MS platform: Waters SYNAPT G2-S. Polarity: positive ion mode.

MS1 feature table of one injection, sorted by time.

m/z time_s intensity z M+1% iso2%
203.103 715 8.2e2 - - -
309.204 715 6.5e2 - - -
399.256 718 5.1e4 - - -
505.195 718 1.7e4 1 20 -
489.219 718 1.6e4 1 29 -
395.211 718 1.3e4 1 24 -
484.264 718 5.1e3 - - -
225.109 718 2.6e3 - - -
467.237 718 2.0e3 - - -
716.461 718 1.9e3 1 40 -
672.431 718 1.7e3 - - -
620.456 718 1.2e3 - - -
335.127 720 1.0e5 1 18 2
351.102 720 3.6e4 1 19 8
149.017 720 1.7e4 - - -
488.369 720 1.2e4 - - -
299.162 720 9.1e3 - - -
471.342 720 4.3e3 - - -
177.086 720 2.9e3 - - -
91.047 720 2.2e3 - - -
163.034 720 2.2e3 - - -
205.082 720 2.0e3 - - -
121.022 720 2.0e3 - - -
199.068 720 1.6e3 - - -
377.215 720 1.1e3 - - -
278.047 720 1.1e3 - - -
219.986 720 9.3e2 - - -
444.340 722 1.7e4 1 27 -
405.267 722 1.5e4 - - -
427.312 722 1.3e4 1 29 -
383.284 722 1.1e4 1 21 -
361.238 722 1.1e4 1 20 -
271.153 722 9.4e3 1 13 -
449.296 722 6.3e3 - - -
465.270 722 5.5e3 - - -
377.211 722 5.1e3 - - -
313.236 722 4.6e3 - - -
400.311 722 3.7e3 1 35 -
315.180 722 3.1e3 - - -
269.208 722 2.7e3 - - -
509.299 722 2.4e3 - - -
329.210 722 2.3e3 - - -
227.124 722 2.3e3 - - -
121.058 722 1.9e3 - - -
251.162 722 1.2e3 - - -
133.079 722 1.2e3 - - -
540.342 722 7.3e2 - - -
428.344 722 6.6e2 - - -
177.106 722 6.3e2 - - -
317.210 724 1.6e3 - - -
388.399 726 3.6e3 1 36 -
219.171 726 1.4e3 - - -
103.949 726 1.1e3 - - -
241.879 726 6.5e2 - - -
277.213 728 1.1e3 - - -
301.141 732 2.8e4 1 15 -
149.017 732 1.3e4 - - -
317.115 732 3.3e3 - - -
163.033 732 1.9e3 - - -
273.183 734 6.8e3 1 22 -
191.139 734 1.7e3 - - -
790.581 736 1.7e3 - - -
340.396 736 1.0e3 - - -
593.461 736 7.3e2 - - -
255.229 736 7.1e2 - - -
746.554 738 3.9e3 1 29 -
181.117 738 9.5e2 - - -
702.525 740 8.1e3 1 36 -
575.118 743 1.1e4 1 28 -
614.466 743 1.0e4 1 33 8
658.495 743 7.0e3 1 42 -
597.101 743 6.1e3 - - -
592.146 743 5.6e3 1 13 -
613.076 743 4.4e3 - - -
854.622 743 1.1e3 - - -
126.096 743 8.7e2 - - -
570.437 745 1.1e4 1 36 4
810.589 745 2.3e3 - - -
635.396 745 1.4e3 - - -
553.410 745 1.1e3 - - -
378.267 745 8.2e2 - - -
526.408 747 6.7e3 1 24 -
766.559 747 3.4e3 1 47 -
531.363 747 1.2e3 - - -
227.197 749 5.8e3 1 11 -
722.530 749 3.4e3 1 60 -
678.503 749 3.3e3 1 24 -
482.380 749 2.8e3 1 19 -
465.352 749 1.7e3 - - -
443.306 749 1.2e3 - - -
427.287 749 6.8e2 - - -
634.472 751 3.1e3 1 36 -
590.441 751 2.1e3 1 48 -
228.229 751 2.0e3 - - -
399.277 751 1.1e3 - - -
173.127 751 1.1e3 - - -
265.251 751 9.6e2 - - -
269.248 751 7.4e2 - - -
459.284 751 6.9e2 - - -
283.224 753 2.3e3 - - -
297.241 753 9.2e2 - - -
550.448 753 9.0e2 - - -
343.227 753 8.5e2 - - -
369.355 753 7.2e2 - - -
368.429 756 4.9e3 1 19 -
546.415 756 3.3e3 - - -
117.063 756 2.3e3 - - -
502.385 756 2.2e3 1 37 -
327.252 756 2.1e3 - - -
270.279 756 2.1e3 - - -
479.284 756 1.1e3 - - -
463.311 756 9.2e2 - - -
331.226 758 3.3e3 - - -
313.215 758 2.4e3 1 18 -
375.255 758 1.9e3 - - -
458.356 758 1.8e3 - - -
441.329 758 1.5e3 - - -
347.201 758 1.3e3 - - -
291.231 758 8.7e2 - - -
397.300 758 8.4e2 - - -
255.209 758 7.8e2 - - -
329.190 758 7.6e2 - - -
441.196 760 1.6e3 - - -
908.584 760 9.6e2 - - -
550.445 760 9.3e2 1 48 -
614.502 762 1.3e3 - - -
864.560 762 1.2e3 - - -
668.642 764 1.7e3 - - -
273.220 764 9.0e2 - - -
309.204 765 7.7e3 1 16 -
776.502 765 1.7e3 - - -
732.473 765 1.1e3 - - -
644.414 769 1.6e3 - - -
125.101 769 9.3e2 - - -
760.605 769 8.9e2 - - -
283.262 769 7.6e2 - - -
761.608 771 7.4e2 - - -
598.438 771 7.3e2 - - -
638.628 773 2.3e3 1 43 -
124.958 773 1.9e3 - - -
115.957 773 1.2e3 - - -
365.139 773 8.0e2 - - -
102.947 773 7.7e2 - - -
708.587 775 2.0e3 1 34 -
705.523 775 8.5e2 - - -
214.250 775 8.2e2 - - -
716.578 775 8.1e2 - - -
522.611 775 6.9e2 - - -
78.992 775 6.7e2 - - -
251.045 777 7.2e3 - - -
297.240 777 6.2e3 1 22 -
228.229 777 2.4e3 - - -
99.962 777 1.7e3 - - -
357.240 777 1.4e3 - - -
90.500 777 1.1e3 - - -
285.241 777 8.9e2 - - -
81.038 777 7.0e2 - - -
305.245 777 6.7e2 - - -
87.997 777 6.5e2 - - -
689.556 777 6.4e2 - - -
98.954 779 9.9e3 - - -
139.982 779 7.2e3 - - -
100.950 779 3.9e3 - - -
141.953 779 1.2e3 - - -
928.733 779 1.2e3 1 51 -
146.974 779 9.8e2 - - -
101.957 779 8.8e2 - - -
145.948 779 8.2e2 - - -
455.323 779 6.5e2 - - -
413.296 779 6.5e2 - - -
312.327 779 6.3e2 - - -
556.459 782 2.5e3 - - -
606.485 782 8.1e2 2 83 -
140.112 782 7.9e2 - - -
419.288 782 7.2e2 - - -
468.399 784 4.7e3 - - -
672.547 784 1.4e3 - - -
818.390 784 8.1e2 - - -
523.484 784 7.3e2 - - -
363.314 786 1.2e4 - - -
341.268 786 8.9e3 1 19 -
407.342 786 8.0e3 - - -
385.297 786 4.9e3 - - -
401.271 786 3.3e3 - - -
141.977 786 3.2e3 - - -
429.326 786 2.9e3 - - -
424.370 786 2.7e3 - - -
126.096 786 2.1e3 - - -
311.256 786 2.0e3 - - -
195.119 786 1.5e3 - - -
445.301 786 1.3e3 - - -
99.505 786 1.1e3 - - -
165.986 786 1.1e3 - - -
126.953 786 8.3e2 - - -
551.518 786 7.0e2 - - -
357.244 788 3.2e3 1 25 -
319.286 788 2.0e3 - - -
457.280 788 1.7e3 - - -
133.079 788 1.1e3 - - -
169.139 788 6.8e2 - - -
103.949 790 2.3e3 - - -
192.120 790 1.9e3 - - -
134.065 790 1.9e3 - - -
340.360 790 7.3e2 - - -
195.118 790 7.0e2 - - -
164.077 790 6.3e2 - - -
664.533 792 1.4e3 2 70 -
823.348 792 8.2e2 - - -
170.090 792 7.5e2 - - -
125.064 792 7.1e2 - - -
733.576 792 7.1e2 - - -
419.322 792 6.3e2 - - -
269.098 796 1.4e5 1 16 2
241.066 796 3.8e3 - - -
189.109 796 8.8e2 - - -
606.487 796 7.7e2 - - -
153.108 798 4.0e3 - - -
109.069 798 2.2e3 - - -
179.123 798 6.4e2 - - -
686.563 800 8.3e2 - - -
593.367 800 7.3e2 - - -
519.348 800 7.1e2 - - -
884.704 802 2.3e3 1 63 33
701.437 802 1.3e3 - - -
105.947 802 1.1e3 - - -
736.577 802 8.5e2 - - -
285.241 802 7.2e2 - - -
311.256 804 9.0e3 1 23 -
663.476 804 3.7e3 - - -
327.231 804 2.1e3 - - -
144.976 804 1.6e3 - - -
730.591 804 1.4e3 1 52 -
371.260 804 1.2e3 - - -
187.093 804 7.9e2 - - -
112.080 807 3.3e3 - - -
901.457 807 1.6e3 - - -
113.957 807 1.2e3 - - -
685.458 807 9.8e2 - - -
568.495 807 9.6e2 - - -
355.284 809 1.7e3 - - -
526.407 811 6.9e2 - - -
619.407 811 6.8e2 - - -
155.123 813 2.4e3 - - -
419.379 813 1.8e3 - - -
337.237 813 1.2e3 - - -
614.504 813 8.9e2 - - -
171.144 813 7.8e2 - - -
593.361 813 7.4e2 - - -
229.119 813 6.7e2 - - -
256.262 815 2.8e3 - - -
137.076 815 1.6e3 - - -
664.480 815 1.5e3 1 44 -
664.558 815 1.4e3 1 60 -
397.334 815 8.9e2 - - -
171.133 815 8.4e2 - - -
233.148 815 6.4e2 - - -
340.324 817 2.1e3 - - -
152.112 817 1.1e3 - - -
864.733 817 7.2e2 - - -
457.303 817 7.1e2 - - -
570.475 817 6.8e2 - - -
166.092 817 6.5e2 - - -
441.305 821 3.6e3 1 46 -
494.576 821 1.5e3 - - -
180.119 821 1.3e3 - - -
453.793 821 1.1e3 - - -
701.430 821 1.1e3 - - -
140.988 821 9.5e2 - - -
421.359 821 7.9e2 - - -
270.278 823 2.2e4 - - -
122.065 823 3.3e3 - - -
282.278 823 2.9e3 - - -
176.088 823 1.4e3 - - -
202.104 823 1.1e3 - - -
536.179 823 1.0e3 - - -
789.633 823 7.2e2 - - -
243.133 823 6.9e2 - - -
591.235 823 6.7e2 - - -
425.333 823 6.7e2 - - -
124.080 825 5.0e3 - - -
111.085 825 4.2e3 1 7 -
163.092 825 2.8e3 1 14 -
150.097 825 2.0e3 - - -
148.081 825 1.8e3 - - -
177.108 825 1.7e3 - - -
445.397 825 1.1e3 - - -
114.096 825 1.1e3 - - -
179.124 825 1.1e3 - - -
139.091 825 1.0e3 - - -
125.076 825 1.0e3 - - -
467.381 825 1.0e3 - - -
97.069 825 9.8e2 - - -
231.133 825 9.3e2 - - -
181.140 825 7.6e2 - - -
215.100 825 7.2e2 - - -
146.065 825 6.4e2 - - -
110.064 827 5.0e3 - - -
840.675 827 4.3e3 1 48 13
151.092 827 4.0e3 - - -
640.608 827 3.8e3 1 35 -
788.641 827 1.5e3 - - -
423.351 827 1.5e3 - - -
167.124 827 1.5e3 - - -
194.136 827 1.4e3 - - -
379.323 827 1.2e3 - - -
188.089 827 1.2e3 - - -
395.214 827 1.1e3 - - -
181.104 827 1.1e3 - - -
111.072 827 1.1e3 - - -
439.327 827 1.0e3 - - -
140.075 827 9.5e2 - - -
135.072 827 8.9e2 - - -
656.556 827 6.3e2 - - -
241.117 827 6.3e2 - - -
140.112 829 1.3e3 - - -
120.049 829 9.4e2 - - -
95.053 829 9.0e2 - - -
107.053 829 8.8e2 - - -
164.088 829 7.4e2 - - -
132.049 829 6.8e2 - - -
174.072 829 6.5e2 - - -
610.597 831 2.4e3 1 34 -
720.546 831 7.1e2 - - -
413.272 834 8.0e3 1 25 -
429.247 834 4.5e3 1 25 -
175.093 834 3.0e3 - - -
204.120 834 1.4e3 - - -
162.096 834 1.2e3 - - -
677.460 834 1.1e3 1 68 -
113.064 834 9.0e2 - - -
537.179 834 8.9e2 1 38 -
722.577 834 8.5e2 - - -
123.060 834 8.1e2 - - -
736.586 834 6.9e2 - - -
550.643 836 8.4e3 1 33 8
149.076 836 3.3e3 - - -
149.017 836 1.3e3 - - -
458.284 836 1.0e3 - - -
218.150 836 6.5e2 - - -
393.302 838 1.3e4 1 28 -
409.277 838 4.9e3 1 33 11
174.085 838 1.7e3 - - -
70.058 838 9.0e2 - - -
167.087 838 8.4e2 - - -
147.061 838 7.2e2 - - -
129.048 838 6.9e2 - - -
136.081 840 3.0e3 - - -
165.108 840 2.1e3 - - -
190.104 840 1.9e3 - - -
325.273 840 1.7e3 - - -
161.076 840 1.6e3 - - -
395.210 840 1.4e3 1 23 -
441.328 840 1.1e3 - - -
135.060 840 1.1e3 - - -
206.136 840 9.1e2 - - -
173.074 840 9.0e2 - - -
191.124 840 7.3e2 - - -
179.088 840 6.8e2 - - -
200.088 840 6.6e2 - - -
712.544 842 1.2e3 - - -
193.103 842 7.0e2 - - -
235.166 842 6.5e2 - - -
427.310 842 6.4e2 - - -
138.096 844 2.1e3 - - -
133.057 844 1.6e3 - - -
219.132 844 1.1e3 - - -
123.085 844 9.2e2 - - -
165.071 844 8.7e2 - - -
218.136 844 6.9e2 - - -
752.098 844 6.4e2 - - -
236.165 847 7.6e2 - - -
703.482 847 6.9e2 - - -
176.096 847 6.6e2 - - -
271.094 847 6.4e2 - - -
796.645 849 5.4e3 1 59 15
178.104 849 1.8e3 - - -
173.077 849 7.3e2 - - -
164.112 849 7.3e2 - - -
228.266 851 9.0e2 - - -
693.550 851 7.1e2 - - -
457.280 853 3.1e3 - - -
112.080 853 1.8e3 - - -
355.073 853 1.4e3 1 35 -
635.507 853 1.0e3 2 82 -
761.605 853 8.3e2 - - -
204.121 853 8.0e2 - - -
585.496 853 7.4e2 - - -
489.221 855 1.1e3 - - -
696.673 855 1.1e3 - - -
931.797 855 1.1e3 1 69 -
924.310 855 9.4e2 1 47 -
901.727 855 8.4e2 - - -
429.095 855 8.3e2 - - -
636.500 855 7.8e2 - - -
691.536 855 6.4e2 - - -
451.181 855 6.4e2 - - -
496.431 859 1.8e3 - - -
677.499 859 1.3e3 1 57 -
182.185 859 1.2e3 - - -
945.242 859 1.0e3 1 74 79
